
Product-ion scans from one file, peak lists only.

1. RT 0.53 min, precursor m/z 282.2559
strong (>30%): 281.2486

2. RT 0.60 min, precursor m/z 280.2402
strong (>30%): 279.2329

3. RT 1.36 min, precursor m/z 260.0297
strong (>30%): 96.9696
medium (5-30%): 78.9591 138.9802 168.9908 199.0013

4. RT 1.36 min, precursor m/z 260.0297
strong (>30%): 96.9696
medium (5-30%): 78.9591
weak (<5%): 168.9908

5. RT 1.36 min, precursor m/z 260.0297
strong (>30%): 96.9696
medium (5-30%): 78.9591 138.9802 168.9908 199.0013

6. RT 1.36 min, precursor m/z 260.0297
strong (>30%): 96.9696
medium (5-30%): 78.9591

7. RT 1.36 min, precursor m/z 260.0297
strong (>30%): 78.9591 96.9696
medium (5-30%): 138.9802 241.0119

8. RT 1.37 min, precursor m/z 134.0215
strong (>30%): 71.0138 115.0037
medium (5-30%): 72.9931 89.0244

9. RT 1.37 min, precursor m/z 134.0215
strong (>30%): 115.0037
medium (5-30%): 71.0138

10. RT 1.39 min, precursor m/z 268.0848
strong (>30%): 195.0564 239.0462

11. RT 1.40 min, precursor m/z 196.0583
strong (>30%): 75.0088 129.0193 159.0299 196.0544
medium (5-30%): 99.0088 177.0405

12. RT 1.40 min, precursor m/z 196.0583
strong (>30%): 75.0088 99.0088 129.0193
medium (5-30%): 59.0139 71.0138 85.0295 87.0088 89.0244 159.0299 177.0405

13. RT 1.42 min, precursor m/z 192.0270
strong (>30%): 111.0088
medium (5-30%): 85.0295 87.0088 129.0193

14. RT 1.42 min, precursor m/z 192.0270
strong (>30%): 85.0295 111.0088 173.0092
medium (5-30%): 72.9931 73.0295 117.0193 129.0193 154.9986

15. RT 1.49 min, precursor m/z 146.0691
strong (>30%): 127.0513
medium (5-30%): 109.0407 125.0357 128.0353 146.0652

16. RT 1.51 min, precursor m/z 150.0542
strong (>30%): 106.0283 107.0362 109.0282 122.0359

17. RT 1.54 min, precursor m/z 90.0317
strong (>30%): 71.0138 87.0088

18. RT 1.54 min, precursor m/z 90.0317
strong (>30%): 71.0138 87.0088

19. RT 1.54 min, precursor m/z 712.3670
strong (>30%): 71.0138 73.0295 85.0295 101.0244 113.0244 127.0401 389.2333
medium (5-30%): 59.0139 83.0138 89.0244 95.0138 99.0088 99.0452 109.0295 141.0557 161.0455 345.2435
weak (<5%): 72.9931

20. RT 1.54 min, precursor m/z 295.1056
strong (>30%): 71.0138 73.0295 85.0295 101.0244 113.0244
medium (5-30%): 55.0189 59.0139 83.0138 95.0138 99.0088 131.0377 159.0299 161.0455
weak (<5%): 57.0346

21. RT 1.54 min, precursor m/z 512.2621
strong (>30%): 59.0139 71.0138 73.0295 85.0295 101.0244 113.0244 331.1913
medium (5-30%): 69.0346 83.0138 89.0244 95.0138 99.0088 135.0450 161.0455 287.2017
weak (<5%): 159.0299 179.0349

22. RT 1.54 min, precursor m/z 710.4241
strong (>30%): 59.0139 71.0138 73.0295 85.0295 101.0244 113.0244
medium (5-30%): 83.0138 95.0138 99.0088 159.0299 161.0455
weak (<5%): 89.0244 329.2486

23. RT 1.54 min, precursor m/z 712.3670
strong (>30%): 71.0138 73.0295 85.0295 101.0244 113.0244 389.2333
medium (5-30%): 59.0139 83.0138 89.0244 95.0138 99.0088 127.0401 143.0350 159.0299 161.0455
weak (<5%): 549.3069

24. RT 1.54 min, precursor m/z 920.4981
strong (>30%): 71.0138 73.0295 85.0295 101.0244 113.0244
medium (5-30%): 83.0138 86.0009 87.0088 87.0452 89.0244 95.0138 97.0295 99.0088 115.0401 125.0244 131.0350 143.0350
weak (<5%): 111.0088

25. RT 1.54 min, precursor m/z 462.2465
strong (>30%): 59.0139 71.0138 73.0295 85.0295 101.0244 113.0244
medium (5-30%): 55.0189 57.0346 83.0138 89.0244 95.0138 99.0088
weak (<5%): 87.0088 97.0295

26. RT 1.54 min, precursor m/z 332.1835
strong (>30%): 59.0139 71.0138 73.0295 85.0295 101.0244 113.0244 169.0143
medium (5-30%): 55.0189 83.0138 89.0244 95.0138 99.0088 125.0244 159.0299 161.0455 211.0248
weak (<5%): 57.0346 271.0459

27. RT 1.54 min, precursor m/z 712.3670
strong (>30%): 71.0134 73.0291 85.0291 101.0240 113.0240 127.0396 389.2331
medium (5-30%): 59.0134 83.0135 89.0240 95.0134 99.0084 99.0447 109.0291 141.0553 161.0451 345.2440
weak (<5%): 72.9927

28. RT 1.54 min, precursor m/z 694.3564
strong (>30%): 71.0134 73.0290 85.0290 101.0239 113.0238
medium (5-30%): 55.0185 57.0341 59.0134 83.0134 83.0498 95.0134 99.0083 111.0446 161.0450
weak (<5%): 159.0293

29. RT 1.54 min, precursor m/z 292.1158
strong (>30%): 71.0133 73.0290 85.0290 101.0238 113.0238
medium (5-30%): 59.0133 83.0133 95.0133 96.9595 99.0082 147.0656
weak (<5%): 55.0184 57.0341 71.0497 161.0449

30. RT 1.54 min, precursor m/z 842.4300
strong (>30%): 71.0135 73.0291 85.0291 101.0240 113.0240
medium (5-30%): 59.0134 83.0135 83.0499 87.0083 89.0240 95.0135 97.0291 99.0084 111.0447 125.0240 161.0452 517.3167
weak (<5%): 81.0342

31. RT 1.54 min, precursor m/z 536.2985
strong (>30%): 59.0134 71.0135 73.0291 85.0291 101.0240 113.0239
medium (5-30%): 55.0185 83.0134 89.0240 95.0134 99.0083 159.0294 161.0451 373.2379
weak (<5%): 57.0341

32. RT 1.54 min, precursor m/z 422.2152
strong (>30%): 59.0134 71.0134 73.0291 85.0290 101.0239 113.0239
medium (5-30%): 55.0185 57.0342 83.0134 89.0239 95.0134 99.0083 161.0451
weak (<5%): 87.0083 125.0239 127.1124 159.0295

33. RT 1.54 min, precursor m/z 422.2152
strong (>30%): 59.0133 71.0132 73.0288 85.0288 101.0237 113.0236
medium (5-30%): 83.0132 89.0237 95.0131 99.0080 125.0236 161.0446
weak (<5%): 55.0184 97.0288 159.0290

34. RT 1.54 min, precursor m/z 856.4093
strong (>30%): 59.0134 71.0134 85.0291 101.0240 113.0239
medium (5-30%): 73.0291 83.0135 89.0240 95.0134 97.0291 99.0084 111.0447 161.0451 531.2966
weak (<5%): 83.0498 387.2177

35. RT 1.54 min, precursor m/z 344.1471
strong (>30%): 59.0134 71.0134 73.0291 85.0291 101.0240 113.0239
medium (5-30%): 55.0185 57.0342 83.0134 89.0240 95.0134 99.0083 181.0865
weak (<5%): 161.0450

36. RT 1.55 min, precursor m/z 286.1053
strong (>30%): 59.0134 71.0133 89.0238 101.0238
medium (5-30%): 85.0289 113.0238 119.0343

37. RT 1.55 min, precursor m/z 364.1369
strong (>30%): 59.0135 71.0135 89.0240 99.0084 101.0240 113.0240 119.0346 125.0241 139.0397 157.0504 165.0554 183.0661 201.0767
medium (5-30%): 85.0291 97.0291 137.0605 179.0559 207.0661

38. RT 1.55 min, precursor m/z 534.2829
strong (>30%): 59.0134 71.0134 89.0239 101.0239
medium (5-30%): 85.0290 113.0239 119.0344

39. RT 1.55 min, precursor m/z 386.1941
strong (>30%): 59.0134 71.0134 89.0240 101.0240
medium (5-30%): 85.0291 113.0240 119.0345
weak (<5%): 153.0917 205.1231

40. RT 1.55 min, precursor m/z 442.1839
strong (>30%): 59.0133 71.0132 89.0237 101.0237
medium (5-30%): 85.0288 113.0236 119.0342 133.0650 139.0756 140.0818

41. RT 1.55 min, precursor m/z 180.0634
strong (>30%): 59.0139 71.0138 89.0244
medium (5-30%): 101.0244 113.0244

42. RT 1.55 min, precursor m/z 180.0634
strong (>30%): 59.0139 71.0138 89.0244
medium (5-30%): 85.0295 101.0244 113.0244

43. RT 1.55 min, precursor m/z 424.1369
strong (>30%): 59.0135 71.0135 89.0241 101.0241 113.0241
medium (5-30%): 85.0292 119.0347 203.0350 243.0664 261.0771
weak (<5%): 95.0135 161.0243

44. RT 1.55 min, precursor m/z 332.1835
strong (>30%): 59.0133 71.0133 89.0238 101.0238
medium (5-30%): 113.0238 119.0343

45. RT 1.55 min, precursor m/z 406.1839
strong (>30%): 59.0133 71.0133 89.0238 181.1225 225.1123
medium (5-30%): 73.0289 101.0237 113.0237 119.0343 163.1120
weak (<5%): 85.0289

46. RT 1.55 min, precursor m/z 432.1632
strong (>30%): 59.0133 71.0133 89.0238 101.0237
medium (5-30%): 73.0289 99.0081 113.0237 119.0343 119.0495 131.0342 149.0448 191.0554
weak (<5%): 125.0237

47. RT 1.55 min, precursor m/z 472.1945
strong (>30%): 59.0134 71.0134 89.0239 99.0082 101.0239 125.0238 131.0344 233.0662 293.0873
medium (5-30%): 73.0290 85.0290 97.0290 113.0239 143.0344 149.0450 191.0556
weak (<5%): 161.0450

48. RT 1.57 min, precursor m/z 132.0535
strong (>30%): 113.0357 114.0197
medium (5-30%): 132.0496

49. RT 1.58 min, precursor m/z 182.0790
strong (>30%): 59.0139 71.0138 89.0244 101.0244 163.0612
medium (5-30%): 73.0295 85.0295 113.0244 115.0401 119.0350 131.0350 149.0455
weak (<5%): 83.0138 97.0295

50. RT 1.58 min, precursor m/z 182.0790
strong (>30%): 59.0139 71.0138 73.0295 89.0244 101.0244
medium (5-30%): 85.0295 91.0401 97.0295 103.0401 113.0244 115.0401 119.0350 121.0506 131.0350 163.0612
weak (<5%): 149.0455

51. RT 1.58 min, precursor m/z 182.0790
strong (>30%): 101.0244 119.0350 182.0753
medium (5-30%): 71.0138 89.0244 163.0612

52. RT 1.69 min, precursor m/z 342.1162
strong (>30%): 89.0244 119.0350 179.0561 342.1123
medium (5-30%): 59.0139 71.0138 101.0244 113.0244 131.0350 143.0350 161.0455 180.0595
weak (<5%): 149.0455

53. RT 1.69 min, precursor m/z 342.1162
strong (>30%): 179.0561
medium (5-30%): 89.0244 101.0244 113.0244 119.0350 143.0350 161.0455

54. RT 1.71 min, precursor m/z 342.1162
strong (>30%): 89.0244 101.0244 119.0350 179.0561
medium (5-30%): 59.0139 71.0138 113.0244 131.0350 143.0350 149.0455 161.0455 180.0595 342.1123

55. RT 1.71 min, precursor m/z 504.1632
strong (>30%): 71.0138 89.0244 101.0244 113.0244 161.0455
medium (5-30%): 59.0139 73.0295 85.0295 119.0350 143.0350 159.0299 179.0561
weak (<5%): 99.0088

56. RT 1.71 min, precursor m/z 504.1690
strong (>30%): 179.0561
medium (5-30%): 89.0244 101.0244 119.0350 161.0455 221.0667 323.0984 341.1089 504.1632
weak (<5%): 143.0350 281.0878

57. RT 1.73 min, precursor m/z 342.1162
strong (>30%): 71.0138 73.0295 89.0244 97.0295 101.0244 161.0455 179.0561 221.0667
medium (5-30%): 59.0139 83.0138 113.0244 115.0401 119.0350 125.0244 143.0350
weak (<5%): 131.0350

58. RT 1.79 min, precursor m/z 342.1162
strong (>30%): 71.0138 73.0295 89.0244 97.0295 101.0244 161.0455 179.0561
medium (5-30%): 59.0139 83.0138 113.0244 115.0401 119.0350 125.0244 143.0350 221.0667
weak (<5%): 131.0350

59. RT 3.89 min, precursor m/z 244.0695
strong (>30%): 110.0247 200.0565
medium (5-30%): 140.0353 152.0353 153.0306

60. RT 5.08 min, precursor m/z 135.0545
strong (>30%): 134.0472
weak (<5%): 135.0443 135.0506
